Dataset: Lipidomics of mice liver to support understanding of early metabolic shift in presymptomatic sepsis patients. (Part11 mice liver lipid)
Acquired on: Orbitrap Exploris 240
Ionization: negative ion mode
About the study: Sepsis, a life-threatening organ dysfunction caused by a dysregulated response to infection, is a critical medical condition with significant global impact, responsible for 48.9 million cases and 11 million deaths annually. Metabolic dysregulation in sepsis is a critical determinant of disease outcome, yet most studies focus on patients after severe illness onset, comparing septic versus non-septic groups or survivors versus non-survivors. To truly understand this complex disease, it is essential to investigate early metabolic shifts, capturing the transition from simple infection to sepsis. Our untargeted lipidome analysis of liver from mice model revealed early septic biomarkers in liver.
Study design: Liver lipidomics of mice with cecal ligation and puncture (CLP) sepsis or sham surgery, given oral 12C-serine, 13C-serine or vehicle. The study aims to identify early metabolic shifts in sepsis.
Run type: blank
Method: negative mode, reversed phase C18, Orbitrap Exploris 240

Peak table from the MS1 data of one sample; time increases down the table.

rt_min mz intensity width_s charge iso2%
3.15 562.817 2.7e4 15 - -
3.15 271.921 2.7e4 37 - -
3.16 293.179 2.9e4 42 - -
3.16 266.952 2.8e4 27 - -
3.16 309.174 2.5e4 28 - -
3.19 341.913 3.0e4 26 - -
3.19 593.122 2.5e4 35 - -
3.22 630.804 2.6e4 16 - -
3.23 465.247 5.1e4 54 1 -
3.23 535.289 4.2e4 29 - -
3.23 790.782 3.0e4 7 - -
3.24 507.294 3.6e4 27 - -
3.24 238.871 3.4e4 28 - -
3.24 651.103 2.7e4 7 - -
3.25 728.813 2.6e4 7 - -
3.26 774.747 2.9e4 3 - -
3.28 340.203 2.8e4 19 - -
3.29 424.843 3.0e4 17 - -
3.30 764.781 3.1e4 5 - -
3.30 214.849 2.4e4 7 - -
3.31 391.887 2.9e4 5 - -
3.31 684.827 2.4e4 16 - -
3.32 496.103 3.3e4 37 - -
3.32 608.812 2.6e4 5 - -
3.32 572.791 2.5e4 5 - -
3.33 543.224 3.6e4 19 - -
3.35 561.229 2.6e4 40 - -
3.35 279.856 2.5e4 11 - -
3.36 243.947 2.7e4 48 - -
3.38 512.166 4.3e4 23 - -
3.39 758.765 2.6e4 36 - -
3.40 205.988 2.5e4 10 - -
3.42 352.854 4.2e4 3 - -
3.43 690.844 2.9e4 5 - -
3.44 503.140 2.8e4 42 - -
3.46 291.200 3.3e4 48 - -
3.46 656.808 2.6e4 34 - -
3.46 495.844 2.5e4 9 - -
3.49 836.778 2.5e4 28 - -
3.50 227.796 2.9e4 21 - -
3.50 493.112 2.6e4 23 - -
3.51 525.866 3.4e4 75 - -
3.51 572.850 2.9e4 35 - -
3.51 378.275 2.5e4 44 - -
3.53 214.849 2.6e4 11 - -
3.54 266.952 2.6e4 35 - -
3.55 200.859 2.5e4 21 - -
3.56 355.158 2.6e4 39 - -
3.57 718.785 2.8e4 32 - -
3.58 452.845 2.6e4 25 - -
3.60 476.851 2.5e4 28 - -
3.61 515.115 2.9e4 20 - -
3.61 786.714 2.6e4 7 - -
3.64 504.864 3.6e4 13 - -
3.67 764.783 2.8e4 3 - -
3.67 690.779 2.7e4 7 - -
3.67 306.859 2.7e4 50 - -
3.68 582.818 3.7e4 17 - -
3.68 297.004 2.7e4 5 - -
3.68 790.783 2.5e4 30 - -
3.71 571.851 2.7e4 4 - -
3.72 836.778 2.5e4 10 - -
3.73 352.854 3.3e4 4 - -
3.73 420.841 3.1e4 6 - -
3.73 504.804 2.7e4 22 - -
3.74 729.177 5.2e4 5 1 -
3.74 326.904 3.0e4 23 - -
3.77 702.809 2.9e4 56 - -
3.77 764.780 2.8e4 3 - -
3.78 461.116 2.9e4 47 - -
3.79 352.854 2.9e4 5 - -
3.81 391.887 2.9e4 31 - -
3.84 367.906 2.9e4 66 - -
3.86 836.778 3.2e4 10 - -
3.89 432.857 3.7e4 3 - -
3.89 460.104 2.9e4 13 - -
3.91 280.905 3.5e4 66 - -
3.92 280.825 2.8e4 15 - -
3.92 546.838 2.8e4 5 - -
3.92 539.020 2.6e4 16 - -
3.93 774.747 2.8e4 21 - -
3.94 305.216 2.6e4 9 - -
3.94 706.758 2.4e4 13 - -
3.95 696.794 4.2e4 10 - -
3.95 718.784 2.9e4 39 - -
3.95 260.983 2.8e4 82 - -
3.96 630.805 2.5e4 36 - -
3.97 302.899 3.2e4 28 - -
3.97 684.826 2.5e4 8 - -
3.99 539.020 2.5e4 5 - -
4.02 495.221 4.4e4 8 - -
4.02 310.859 2.4e4 26 - -
4.03 412.192 4.5e4 4 - -
4.03 383.189 3.7e4 5 - -
4.03 284.856 2.5e4 9 - -
4.05 780.761 3.2e4 21 - -
4.05 378.275 2.8e4 9 - -
4.05 293.179 2.6e4 12 - -
4.07 582.880 4.0e4 66 - -
4.07 650.799 3.4e4 5 - -
4.07 491.359 2.9e4 45 - -
4.07 352.854 2.8e4 13 - -
4.09 476.851 2.7e4 5 - -
4.09 743.139 2.6e4 9 - -
4.10 590.834 2.8e4 21 - -
4.12 243.947 2.9e4 10 - -
4.12 391.887 2.9e4 22 - -
4.12 706.759 2.7e4 19 - -
4.13 473.852 2.5e4 22 - -
4.16 582.810 3.1e4 6 - -
4.18 656.808 2.6e4 10 - -
4.20 227.894 2.9e4 7 - -
4.20 231.871 2.6e4 57 - -
4.21 728.812 3.0e4 19 - -
4.21 784.767 2.9e4 3 - -
4.21 690.844 2.7e4 18 - -
4.23 588.820 3.5e4 19 - -
4.23 544.839 3.0e4 43 - -
4.23 280.825 2.6e4 40 - -
4.23 328.904 2.5e4 53 - -
4.24 396.891 2.5e4 38 - -
4.29 246.853 2.6e4 10 - -
4.31 336.931 2.8e4 5 - -
4.32 300.003 3.0e4 29 - -
4.32 543.224 2.8e4 25 - -
4.34 650.795 2.9e4 5 - -
4.35 352.854 5.2e4 5 - -
4.35 324.882 3.1e4 13 - -
4.35 299.919 2.8e4 39 - -
4.36 763.992 3.8e4 4 - -
4.36 656.808 3.2e4 10 - -
4.36 367.906 3.0e4 50 - -
4.36 220.845 2.8e4 14 - -
4.36 311.875 2.7e4 5 - -
4.36 666.780 2.6e4 5 - -
4.37 361.889 3.6e4 5 - -
4.37 271.921 3.0e4 23 - -
4.38 243.947 2.8e4 13 - -
4.38 684.826 2.6e4 21 - -
4.39 572.851 3.0e4 60 - -
4.39 202.073 2.5e4 9 - -
4.40 444.105 4.2e4 18 - -
4.40 427.858 3.6e4 56 - -
4.40 568.832 3.0e4 9 - -
4.40 690.777 3.0e4 41 - -
4.40 252.927 2.9e4 48 - -
4.42 300.013 2.8e4 6 - -
4.43 216.937 3.1e4 43 - -
4.44 362.940 3.7e4 4 - -
4.44 716.778 3.0e4 17 - -
4.44 214.849 2.9e4 19 - -
4.44 544.839 2.8e4 17 - -
4.44 456.131 2.5e4 7 - -
4.45 543.224 2.5e4 5 - -
4.46 200.859 3.7e4 5 - -
4.46 504.804 2.8e4 18 - -
4.46 330.877 2.7e4 15 - -
4.47 526.849 3.2e4 57 - -
4.47 424.843 2.4e4 27 - -
4.48 758.766 2.7e4 19 - -
4.48 450.847 2.5e4 9 - -
4.48 598.794 2.5e4 4 - -
4.49 564.345 3.2e4 3 - -
4.50 318.852 3.1e4 24 - -
4.53 493.111 2.5e4 8 - -
4.54 227.494 2.6e4 61 - -
4.55 764.782 2.7e4 30 - -
4.57 619.787 2.9e4 33 - -
4.57 587.836 2.4e4 7 - -
4.58 326.904 3.3e4 23 - -
4.58 433.871 2.8e4 25 - -
4.59 217.850 2.9e4 15 - -
4.59 322.845 2.6e4 31 - -
4.60 690.843 2.5e4 24 - -
4.61 250.980 2.5e4 21 - -
4.63 676.800 3.0e4 9 - -
4.63 324.942 2.5e4 24 - -
4.64 348.984 2.5e4 21 - -
4.65 300.004 2.6e4 11 - -
4.66 391.887 2.5e4 17 - -
4.68 593.852 2.7e4 5 - -
4.69 656.808 3.5e4 24 - -
4.69 500.845 3.1e4 87 - -
4.70 774.744 3.1e4 26 - -
4.70 848.749 2.5e4 12 - -
4.73 462.879 3.4e4 11 - -
4.73 440.909 3.1e4 88 - -
4.74 582.817 4.6e4 9 - -
4.74 892.085 3.5e4 4 1 -
4.74 910.719 2.5e4 9 - -
4.77 452.863 2.9e4 71 - -
4.78 441.892 3.8e4 27 - -
4.78 482.869 2.5e4 4 - -
4.79 718.790 3.7e4 7 - -
4.79 252.927 2.7e4 10 - -
4.79 391.887 2.6e4 7 - -
4.79 306.858 2.5e4 44 - -
4.80 242.852 3.3e4 32 - -
4.80 630.803 2.9e4 29 - -
4.81 650.802 3.1e4 7 - -
